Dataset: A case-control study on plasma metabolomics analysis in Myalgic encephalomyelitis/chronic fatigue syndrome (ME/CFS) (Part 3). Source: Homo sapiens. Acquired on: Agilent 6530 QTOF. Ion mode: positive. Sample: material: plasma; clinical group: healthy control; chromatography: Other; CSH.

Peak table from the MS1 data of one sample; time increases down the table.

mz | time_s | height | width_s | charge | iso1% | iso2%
146.154 | 293 | 5.1e3 | 61 | - | - | -
303.307 | 293 | 4.9e3 | 43 | - | - | -
902.571 | 293 | 4.3e3 | 3 | 1 | 62 | -
453.225 | 293 | 4.0e3 | 5 | - | - | -
338.340 | 293 | 3.1e3 | 7 | - | - | -
417.368 | 294 | 1.1e4 | 3 | 1 | 26 | -
880.590 | 294 | 6.5e3 | 3 | 1 | 56 | -
493.407 | 294 | 5.3e3 | 6 | - | - | -
503.469 | 294 | 4.2e3 | 2 | 1 | 47 | -
367.265 | 294 | 6.9e3 | 11 | - | - | -
429.369 | 294 | 4.0e3 | 8 | - | - | -
480.396 | 294 | 2.8e3 | 7 | - | - | -
415.352 | 294 | 2.6e3 | 3 | - | - | -
283.262 | 294 | 2.4e3 | 10 | - | - | -
790.588 | 295 | 5.5e3 | 2 | - | - | -
435.322 | 295 | 4.6e3 | 12 | - | - | -
413.272 | 295 | 3.5e3 | 8 | - | - | -
258.098 | 295 | 2.8e3 | 13 | - | - | -
272.265 | 295 | 2.7e3 | 2 | - | - | -
826.608 | 295 | 2.4e3 | 4 | - | - | -
368.422 | 295 | 2.3e3 | 7 | - | - | -
909.437 | 295 | 4.3e3 | 2 | 1 | 43 | -
550.418 | 296 | 9.0e3 | 3 | 1 | 56 | -
1286.377 | 296 | 7.3e3 | 3 | 1 | 41 | 26
754.542 | 296 | 7.7e3 | 4 | - | - | -
1284.380 | 296 | 5.7e3 | 6 | 1 | 79 | -
1511.151 | 296 | 3.6e3 | 3 | 1 | 101 | -
1096.832 | 296 | 3.4e3 | 5 | 1 | 95 | -
162.119 | 296 | 3.3e3 | 5 | - | - | -
544.917 | 296 | 2.8e3 | 3 | - | - | -
136.070 | 296 | 2.7e3 | 5 | - | - | -
381.285 | 297 | 2.4e3 | 2 | - | - | -
1614.138 | 297 | 9.4e3 | 5 | 1 | 75 | -
922.468 | 297 | 4.3e3 | 5 | 1 | 55 | -
1575.617 | 297 | 4.2e3 | 4 | 2 | 198 | -
920.466 | 297 | 3.8e3 | 6 | 1 | 87 | -
1254.790 | 297 | 3.2e3 | 3 | - | - | -
1536.092 | 297 | 2.7e3 | 3 | 1 | 132 | -
592.956 | 297 | 2.5e3 | 3 | - | - | -
1644.072 | 298 | 4.3e3 | 2 | 1 | 102 | -
1305.442 | 298 | 3.8e3 | 4 | - | - | -
1578.098 | 298 | 3.8e3 | 3 | 1 | 98 | -
768.582 | 298 | 3.6e3 | 5 | - | - | -
1553.123 | 298 | 3.3e3 | 12 | - | - | -
1647.075 | 298 | 3.0e3 | 4 | - | - | -
1294.405 | 298 | 2.8e3 | 5 | - | - | -
1224.300 | 298 | 2.7e3 | 3 | 2 | 116 | -
518.886 | 298 | 2.3e3 | 9 | - | - | -
872.530 | 298 | 2.3e3 | 4 | - | - | -
805.052 | 298 | 1.0e4 | 4 | - | - | -
784.955 | 298 | 7.7e3 | 4 | - | - | -
1575.134 | 298 | 6.2e3 | 5 | 1 | 137 | 65
1487.146 | 298 | 5.5e3 | 5 | 1 | 110 | 60
1546.086 | 298 | 5.1e3 | 4 | 1 | 113 | -
899.661 | 298 | 4.7e3 | 5 | 1 | 71 | -
1586.613 | 298 | 4.0e3 | 3 | 1 | 78 | 89
413.267 | 298 | 3.7e3 | 10 | - | - | -
1406.770 | 298 | 3.5e3 | 4 | 2 | 90 | -
200.073 | 298 | 2.5e3 | 10 | - | - | -
1687.041 | 298 | 2.5e3 | 3 | - | - | -
1195.328 | 299 | 6.1e3 | 4 | 2 | 160 | -
727.575 | 299 | 3.8e3 | 3 | - | - | -
521.890 | 299 | 3.2e3 | 22 | - | - | -
846.541 | 299 | 2.7e3 | 7 | - | - | -
1600.126 | 299 | 2.7e3 | 5 | - | - | -
1403.263 | 299 | 2.6e3 | 3 | 2 | 95 | -
166.104 | 299 | 2.4e3 | 3 | - | - | -
1654.107 | 299 | 6.5e3 | 4 | 1 | 108 | 53
888.529 | 299 | 6.2e3 | 6 | 1 | 60 | -
1612.120 | 299 | 5.4e3 | 4 | 1 | 104 | -
1304.441 | 299 | 3.4e3 | 5 | - | - | -
1208.839 | 299 | 3.0e3 | 3 | 2 | 98 | -
1602.148 | 300 | 3.2e3 | 4 | 1 | 93 | -
153.134 | 300 | 2.6e3 | 6 | - | - | -
592.947 | 300 | 3.3e3 | 4 | - | - | -
1619.144 | 300 | 3.0e3 | 5 | - | - | -
700.571 | 301 | 4.8e3 | 5 | 1 | 58 | -
802.592 | 301 | 4.1e3 | 7 | 1 | 61 | -
1665.008 | 301 | 4.1e3 | 4 | 1 | 128 | -
1573.123 | 301 | 3.8e3 | 3 | 1 | 90 | -
352.246 | 301 | 3.0e3 | 11 | - | - | -
748.529 | 301 | 2.7e3 | 5 | - | - | -
390.282 | 301 | 2.3e3 | 6 | - | - | -
1544.134 | 301 | 1.0e4 | 3 | - | - | -
1631.111 | 301 | 7.2e3 | 6 | 1 | 51 | -
539.163 | 301 | 5.5e3 | 4 | - | - | -
793.052 | 301 | 5.1e3 | 2 | - | - | -
1490.113 | 301 | 4.9e3 | 4 | 1 | 103 | 41
1184.332 | 301 | 4.4e3 | 4 | 2 | 117 | -
1171.325 | 301 | 3.8e3 | 4 | 2 | 141 | -
1260.373 | 301 | 2.7e3 | 2 | - | - | -
1571.132 | 301 | 2.7e3 | 3 | - | - | -
1623.081 | 302 | 2.6e3 | 7 | - | - | -
1551.131 | 302 | 5.9e3 | 4 | - | - | -
754.565 | 302 | 5.3e3 | 6 | - | - | -
910.578 | 302 | 4.0e3 | 3 | 1 | 78 | -
1527.114 | 302 | 3.6e3 | 7 | - | - | -
1550.606 | 302 | 3.5e3 | 3 | 1 | 84 | 87
1563.608 | 302 | 2.9e3 | 5 | - | - | -
1513.144 | 302 | 2.3e3 | 8 | - | - | -
1548.128 | 303 | 9.9e3 | 5 | 1 | 95 | -
1596.072 | 303 | 7.4e3 | 5 | - | - | -
1643.996 | 303 | 7.3e3 | 7 | 1 | 67 | -
777.535 | 303 | 3.5e3 | 4 | - | - | -
1528.116 | 303 | 9.5e3 | 5 | 1 | 57 | 20
769.561 | 303 | 8.3e3 | 4 | - | - | -
1280.436 | 303 | 5.9e3 | 6 | 1 | 87 | 42
508.864 | 303 | 5.0e3 | 13 | - | - | -
1188.299 | 303 | 4.4e3 | 5 | - | - | -
146.152 | 303 | 3.6e3 | 4 | - | - | -
1522.126 | 303 | 3.5e3 | 6 | - | - | -
997.001 | 303 | 3.4e3 | 5 | - | - | -
1647.109 | 303 | 3.3e3 | 6 | - | - | -
1375.774 | 303 | 3.1e3 | 7 | 2 | 105 | -
629.545 | 304 | 8.0e3 | 4 | - | - | -
796.540 | 304 | 7.1e3 | 4 | 1 | 39 | -
778.047 | 304 | 4.0e3 | 4 | - | - | -
629.549 | 304 | 9.5e3 | 5 | 1 | 56 | -
1597.570 | 304 | 2.7e3 | 4 | 2 | 251 | -
770.061 | 305 | 6.8e3 | 5 | - | - | -
763.588 | 305 | 6.0e3 | 4 | - | - | -
1567.588 | 305 | 5.1e3 | 3 | 1 | 101 | 49
889.577 | 305 | 3.8e3 | 4 | - | - | -
889.687 | 305 | 2.8e3 | 5 | - | - | -
1530.118 | 305 | 2.6e3 | 3 | - | - | -
1640.996 | 305 | 1.1e4 | 7 | 1 | 83 | 105
1527.610 | 305 | 8.5e3 | 5 | 1 | 80 | 29
1597.071 | 305 | 8.0e3 | 5 | 1 | 86 | 57
720.582 | 305 | 7.1e3 | 3 | - | - | -
1188.807 | 305 | 6.6e3 | 5 | 2 | 96 | -
1498.099 | 305 | 3.8e3 | 3 | 1 | 106 | 70
841.507 | 305 | 3.7e3 | 9 | - | - | -
178.118 | 305 | 3.2e3 | 8 | - | - | -
1646.015 | 305 | 2.9e3 | 4 | - | - | -
1201.810 | 305 | 2.5e3 | 5 | - | - | -
913.672 | 305 | 2.4e3 | 6 | - | - | -
1555.109 | 305 | 2.4e3 | 5 | - | - | -
848.544 | 305 | 2.3e3 | 13 | - | - | -
1626.048 | 305 | 2.3e3 | 2 | - | - | -
1578.141 | 306 | 5.8e3 | 9 | 1 | 94 | -
136.069 | 306 | 2.6e3 | 3 | - | - | -
739.572 | 306 | 7.4e3 | 5 | - | - | -
1172.836 | 306 | 4.4e3 | 3 | 2 | 91 | -
875.664 | 306 | 3.9e3 | 6 | 1 | 70 | -
690.543 | 306 | 3.2e3 | 6 | - | - | -
1501.146 | 306 | 2.8e3 | 3 | 1 | 83 | -
1270.397 | 306 | 2.5e3 | 10 | - | - | -
1606.113 | 307 | 9.9e3 | 3 | 1 | 96 | 64
924.267 | 307 | 3.8e3 | 4 | 1 | 78 | 99
836.607 | 307 | 3.5e3 | 5 | - | - | -
731.598 | 307 | 3.2e3 | 6 | - | - | -
1072.834 | 307 | 3.1e3 | 7 | 1 | 65 | -
1609.097 | 307 | 2.8e3 | 2 | - | - | -
1375.277 | 307 | 2.5e3 | 5 | - | - | -
1370.768 | 307 | 2.5e3 | 4 | 2 | 92 | -
1668.012 | 307 | 5.5e3 | 4 | 1 | 113 | 77
1552.128 | 307 | 4.6e3 | 9 | - | - | -
370.367 | 307 | 4.6e3 | 4 | - | - | -
896.466 | 307 | 4.0e3 | 9 | - | - | -
794.056 | 307 | 4.0e3 | 3 | - | - | -
303.309 | 307 | 3.8e3 | 4 | - | - | -
731.606 | 307 | 3.7e3 | 5 | - | - | -
898.467 | 307 | 3.4e3 | 3 | - | - | -
206.091 | 307 | 3.3e3 | 22 | - | - | -
1555.136 | 307 | 2.4e3 | 11 | - | - | -
228.105 | 308 | 4.1e3 | 8 | - | - | -
464.378 | 308 | 2.7e3 | 3 | - | - | -
720.557 | 308 | 1.1e4 | 5 | 1 | 40 | -
673.543 | 308 | 5.2e3 | 6 | 1 | 60 | -
1260.375 | 308 | 5.0e3 | 6 | 1 | 80 | 89
732.567 | 308 | 4.2e3 | 5 | - | - | -
275.276 | 308 | 4.2e3 | 28 | - | - | -
138.125 | 308 | 3.8e3 | 19 | - | - | -
242.121 | 308 | 3.8e3 | 15 | - | - | -
883.435 | 308 | 3.4e3 | 6 | - | - | -
272.259 | 308 | 3.1e3 | 8 | - | - | -
748.571 | 308 | 3.0e3 | 3 | - | - | -
552.435 | 308 | 2.4e3 | 3 | - | - | -
1525.109 | 308 | 2.3e3 | 2 | - | - | -
694.496 | 309 | 5.1e3 | 4 | 1 | 35 | -
687.561 | 309 | 3.8e3 | 3 | 1 | 48 | -
548.924 | 309 | 3.5e3 | 36 | - | - | -
166.099 | 309 | 2.9e3 | 9 | - | - | -
795.600 | 309 | 2.7e3 | 2 | - | - | -
867.523 | 309 | 2.7e3 | 12 | - | - | -
778.574 | 309 | 2.3e3 | 6 | - | - | -
586.433 | 309 | 3.1e3 | 5 | - | - | -
886.581 | 310 | 6.6e3 | 4 | 1 | 60 | -
303.306 | 310 | 4.5e3 | 4 | - | - | -
200.076 | 310 | 4.1e3 | 3 | - | - | -
890.536 | 310 | 3.7e3 | 7 | - | - | -
219.205 | 310 | 3.3e3 | 24 | - | - | -
596.611 | 310 | 3.1e3 | 2 | - | - | -
967.418 | 310 | 2.4e3 | 11 | - | - | -
743.602 | 311 | 6.2e3 | 6 | 1 | 64 | -
236.168 | 311 | 5.7e3 | 7 | - | - | -
866.630 | 311 | 4.6e3 | 4 | - | - | -
153.137 | 311 | 4.1e3 | 6 | - | - | -
1310.398 | 311 | 2.4e3 | 3 | - | - | -
814.596 | 311 | 2.3e3 | 6 | - | - | -
439.214 | 311 | 9.0e3 | 6 | - | - | -
1286.395 | 311 | 6.4e3 | 11 | - | - | -
606.972 | 311 | 3.8e3 | 17 | - | - | -
634.504 | 311 | 3.3e3 | 5 | - | - | -
1524.131 | 312 | 5.1e3 | 5 | 1 | 93 | 67
888.537 | 312 | 3.6e3 | 4 | - | - | -
703.567 | 312 | 3.5e3 | 2 | - | - | -
445.366 | 312 | 7.8e3 | 6 | - | - | -
1574.151 | 312 | 5.5e3 | 4 | 1 | 96 | -
1602.180 | 312 | 4.8e3 | 7 | 1 | 93 | 68
413.268 | 312 | 4.1e3 | 11 | - | - | -
551.927 | 312 | 3.9e3 | 42 | - | - | -
1616.151 | 312 | 3.3e3 | 6 | 1 | 130 | 98
1572.157 | 312 | 3.0e3 | 6 | - | - | -
923.484 | 312 | 2.5e3 | 8 | - | - | -
909.463 | 313 | 4.0e3 | 7 | - | - | -
239.148 | 313 | 3.9e3 | 5 | - | - | -
464.376 | 313 | 3.4e3 | 7 | - | - | -
166.102 | 313 | 3.1e3 | 11 | - | - | -
548.932 | 313 | 2.9e3 | 5 | - | - | -
924.012 | 313 | 2.9e3 | 24 | - | - | -
846.529 | 313 | 2.3e3 | 4 | - | - | -
749.533 | 313 | 8.1e3 | 4 | - | - | -
200.073 | 313 | 3.5e3 | 10 | - | - | -
165.111 | 313 | 3.5e3 | 37 | - | - | -
807.066 | 313 | 3.1e3 | 5 | - | - | -
350.252 | 314 | 3.2e3 | 4 | - | - | -
692.561 | 314 | 2.8e3 | 6 | - | - | -
716.537 | 314 | 9.4e3 | 5 | - | - | -
300.145 | 314 | 6.4e3 | 5 | - | - | -
1693.021 | 314 | 4.6e3 | 9 | 1 | 80 | 98
1289.397 | 314 | 4.3e3 | 10 | - | - | -
1530.144 | 314 | 4.2e3 | 4 | 1 | 103 | -
1554.134 | 314 | 4.0e3 | 17 | - | - | -
303.308 | 314 | 3.9e3 | 14 | - | - | -
703.573 | 314 | 3.9e3 | 6 | - | - | -
824.622 | 314 | 3.5e3 | 7 | 1 | 84 | -
1098.848 | 314 | 3.1e3 | 6 | 1 | 57 | -
199.166 | 314 | 2.3e3 | 5 | - | - | -
188.055 | 315 | 8.5e3 | 28 | - | - | -
1576.161 | 315 | 7.9e3 | 9 | 1 | 105 | 51
1580.154 | 315 | 6.0e3 | 5 | 1 | 66 | 48
912.597 | 315 | 5.0e3 | 5 | - | - | -
435.322 | 315 | 4.7e3 | 12 | - | - | -
230.139 | 315 | 4.5e3 | 34 | - | - | -
517.482 | 315 | 3.3e3 | 6 | - | - | -
592.944 | 315 | 3.2e3 | 9 | - | - | -
922.479 | 315 | 3.1e3 | 11 | - | - | -
924.483 | 315 | 3.0e3 | 11 | 1 | 54 | -
381.286 | 315 | 3.0e3 | 17 | - | - | -
1556.153 | 315 | 3.7e3 | 5 | 1 | 90 | 81
890.549 | 316 | 4.0e3 | 4 | - | - | -
242.124 | 316 | 3.7e3 | 6 | - | - | -
814.581 | 316 | 2.9e3 | 8 | - | - | -
1290.395 | 316 | 2.9e3 | 9 | - | - | -
641.589 | 316 | 1.0e4 | 6 | 1 | 31 | -
1288.396 | 316 | 5.9e3 | 10 | - | - | -
552.433 | 316 | 5.7e3 | 5 | 1 | 53 | -
844.636 | 316 | 4.5e3 | 10 | 1 | 30 | -
1287.398 | 316 | 4.2e3 | 11 | - | - | -
891.540 | 316 | 3.7e3 | 8 | - | - | -
909.451 | 317 | 5.8e3 | 10 | 1 | 59 | 68
138.127 | 317 | 3.1e3 | 6 | - | - | -
228.105 | 318 | 4.4e3 | 22 | - | - | -
719.587 | 318 | 4.2e3 | 8 | 1 | 39 | -
350.254 | 318 | 3.3e3 | 3 | - | - | -
242.223 | 318 | 3.1e3 | 12 | - | - | -
828.622 | 318 | 2.6e3 | 4 | - | - | -
436.327 | 318 | 2.5e3 | 4 | - | - | -
822.600 | 318 | 6.3e3 | 7 | 1 | 55 | -
267.255 | 318 | 5.4e3 | 34 | - | - | -
642.586 | 318 | 2.5e3 | 4 | - | - | -
228.207 | 319 | 8.3e3 | 25 | - | - | -
775.557 | 319 | 4.4e3 | 5 | - | - | -
214.193 | 319 | 7.3e3 | 22 | - | - | -
1272.397 | 319 | 3.5e3 | 5 | - | - | -
426.201 | 319 | 3.2e3 | 18 | - | - | -
1270.400 | 319 | 3.1e3 | 6 | 1 | 88 | -
826.632 | 319 | 2.9e3 | 3 | - | - | -
214.094 | 319 | 2.3e3 | 5 | - | - | -
258.097 | 320 | 4.6e3 | 7 | - | - | -
656.526 | 320 | 4.5e3 | 3 | - | - | -
800.625 | 320 | 3.6e3 | 5 | - | - | -
893.460 | 320 | 3.5e3 | 3 | - | - | -
895.456 | 320 | 3.2e3 | 4 | - | - | -
453.228 | 320 | 4.6e3 | 12 | - | - | -
848.535 | 320 | 3.7e3 | 5 | 1 | 67 | -
790.571 | 321 | 7.3e3 | 7 | 1 | 51 | -
718.576 | 321 | 7.0e3 | 11 | - | - | -
197.177 | 321 | 6.1e3 | 26 | - | - | -
764.562 | 321 | 5.9e3 | 9 | 1 | 59 | -
205.189 | 321 | 5.0e3 | 26 | - | - | -
206.089 | 321 | 2.9e3 | 3 | - | - | -
874.550 | 321 | 2.8e3 | 8 | - | - | -
338.091 | 321 | 2.7e3 | 21 | - | - | -
136.068 | 321 | 2.7e3 | 4 | - | - | -
269.248 | 321 | 2.5e3 | 7 | - | - | -
605.549 | 321 | 6.0e3 | 5 | - | - | -
153.135 | 321 | 3.4e3 | 10 | - | - | -
826.640 | 321 | 3.3e3 | 3 | 1 | 77 | -
138.906 | 321 | 2.3e3 | 8 | - | - | -
775.584 | 322 | 4.5e3 | 5 | - | - | -
606.547 | 322 | 3.9e3 | 4 | 1 | 34 | -
138.124 | 322 | 3.8e3 | 8 | - | - | -
954.599 | 322 | 2.9e3 | 5 | - | - | -
921.472 | 322 | 2.6e3 | 4 | - | - | -
1296.416 | 322 | 2.3e3 | 5 | - | - | -
797.607 | 322 | 9.2e3 | 6 | - | - | -
1536.166 | 322 | 3.3e3 | 3 | 1 | 80 | -
1562.181 | 322 | 3.3e3 | 4 | 1 | 103 | -
852.647 | 322 | 3.2e3 | 3 | - | - | -
566.943 | 323 | 4.1e3 | 15 | - | - | -
817.594 | 323 | 3.5e3 | 7 | - | - | -
166.104 | 323 | 2.5e3 | 4 | - | - | -
830.627 | 323 | 2.4e3 | 4 | - | - | -
801.623 | 323 | 2.3e3 | 6 | - | - | -
246.239 | 323 | 2.5e3 | 14 | - | - | -
302.145 | 323 | 2.4e3 | 17 | - | - | -
535.912 | 324 | 4.6e3 | 44 | - | - | -
805.587 | 324 | 2.6e3 | 3 | - | - | -
914.533 | 324 | 5.6e3 | 5 | - | - | -
1603.181 | 324 | 5.0e3 | 5 | 1 | 115 | 84
1336.412 | 324 | 4.2e3 | 3 | 1 | 58 | 69
1577.165 | 324 | 3.4e3 | 3 | - | - | -
959.464 | 324 | 2.8e3 | 6 | - | - | -
272.267 | 324 | 2.3e3 | 3 | - | - | -
892.652 | 325 | 7.1e3 | 5 | 1 | 70 | 34
816.591 | 325 | 6.3e3 | 7 | - | - | -
592.954 | 325 | 3.8e3 | 16 | - | - | -
1588.196 | 325 | 3.1e3 | 3 | 1 | 115 | 60
1541.186 | 325 | 2.7e3 | 4 | - | - | -
300.148 | 325 | 6.7e3 | 13 | - | - | -
916.531 | 325 | 3.7e3 | 5 | - | - | -
206.092 | 325 | 3.7e3 | 4 | - | - | -
868.653 | 325 | 2.5e3 | 10 | - | - | -
283.262 | 325 | 2.3e3 | 4 | - | - | -
1618.176 | 326 | 4.7e3 | 5 | 1 | 99 | 78
915.538 | 326 | 3.2e3 | 4 | - | - | -
533.902 | 326 | 3.1e3 | 11 | - | - | -
1538.170 | 326 | 3.0e3 | 8 | 1 | 83 | -
1576.161 | 326 | 3.0e3 | 5 | - | - | -
703.588 | 326 | 2.9e3 | 4 | - | - | -
508.869 | 326 | 2.7e3 | 3 | - | - | -
1199.774 | 326 | 2.5e3 | 4 | 1 | 62 | -
159.029 | 326 | 2.3e3 | 7 | - | - | -
1578.174 | 326 | 9.6e3 | 5 | 1 | 96 | 53
1644.189 | 326 | 8.8e3 | 4 | 1 | 93 | 62
1565.189 | 326 | 8.3e3 | 4 | 1 | 92 | 59
1602.177 | 326 | 5.8e3 | 5 | - | - | -
1236.848 | 326 | 3.9e3 | 4 | 1 | 67 | -
1588.173 | 326 | 3.1e3 | 4 | 1 | 57 | 59
748.044 | 326 | 2.7e3 | 19 | - | - | -
1584.123 | 326 | 2.4e3 | 4 | - | - | -
1556.170 | 326 | 2.3e3 | 3 | - | - | -
1615.174 | 326 | 2.3e3 | 4 | - | - | -
1568.149 | 327 | 1.0e4 | 4 | 1 | 107 | -
1221.823 | 327 | 8.5e3 | 3 | 1 | 92 | 42
860.613 | 327 | 4.5e3 | 5 | - | - | -
464.383 | 327 | 4.0e3 | 13 | - | - | -
533.904 | 327 | 3.7e3 | 12 | - | - | -
480.394 | 327 | 3.2e3 | 35 | - | - | -
1235.840 | 327 | 2.8e3 | 4 | - | - | -
218.120 | 327 | 2.3e3 | 10 | - | - | -
1632.175 | 327 | 2.3e3 | 3 | - | - | -
1585.136 | 327 | 1.0e4 | 4 | 1 | 108 | 56
632.526 | 327 | 8.3e3 | 5 | 1 | 47 | -
1278.906 | 327 | 6.5e3 | 4 | 1 | 89 | 48
666.602 | 327 | 6.4e3 | 8 | 1 | 42 | -
1608.126 | 327 | 5.9e3 | 3 | 1 | 54 | -
861.628 | 327 | 3.5e3 | 5 | - | - | -
1250.869 | 327 | 2.6e3 | 4 | - | - | -
166.101 | 327 | 2.6e3 | 12 | - | - | -
1527.131 | 327 | 2.6e3 | 5 | - | - | -
136.073 | 327 | 2.4e3 | 6 | - | - | -
961.461 | 327 | 2.4e3 | 6 | - | - | -
806.593 | 328 | 5.7e3 | 9 | 1 | 63 | -
702.593 | 328 | 3.1e3 | 4 | - | - | -
1562.131 | 328 | 3.1e3 | 2 | 1 | 56 | -
852.670 | 328 | 1.0e4 | 5 | 1 | 74 | 19
576.531 | 328 | 5.3e3 | 4 | - | - | -
747.597 | 328 | 4.0e3 | 3 | - | - | -
242.124 | 328 | 3.9e3 | 6 | - | - | -
853.473 | 328 | 3.6e3 | 3 | - | - | -
1501.094 | 328 | 2.9e3 | 4 | - | - | -
1468.129 | 328 | 2.5e3 | 3 | - | - | -
659.531 | 328 | 2.3e3 | 5 | 1 | 66 | -
1485.108 | 329 | 7.3e3 | 4 | 1 | 82 | 48
300.145 | 329 | 6.7e3 | 15 | - | - | -
1525.081 | 329 | 6.6e3 | 3 | - | - | -
178.121 | 329 | 4.4e3 | 41 | - | - | -
200.073 | 329 | 3.9e3 | 13 | - | - | -
1546.104 | 329 | 3.8e3 | 4 | - | - | -
138.127 | 329 | 3.8e3 | 4 | - | - | -
1531.149 | 329 | 3.5e3 | 3 | - | - | -
562.518 | 329 | 3.4e3 | 4 | 1 | 58 | -
206.089 | 329 | 3.1e3 | 13 | - | - | -
718.586 | 329 | 2.9e3 | 4 | - | - | -
544.922 | 329 | 2.5e3 | 14 | - | - | -
1478.147 | 329 | 2.3e3 | 4 | 1 | 109 | -
1507.107 | 329 | 3.5e3 | 5 | 1 | 91 | 66
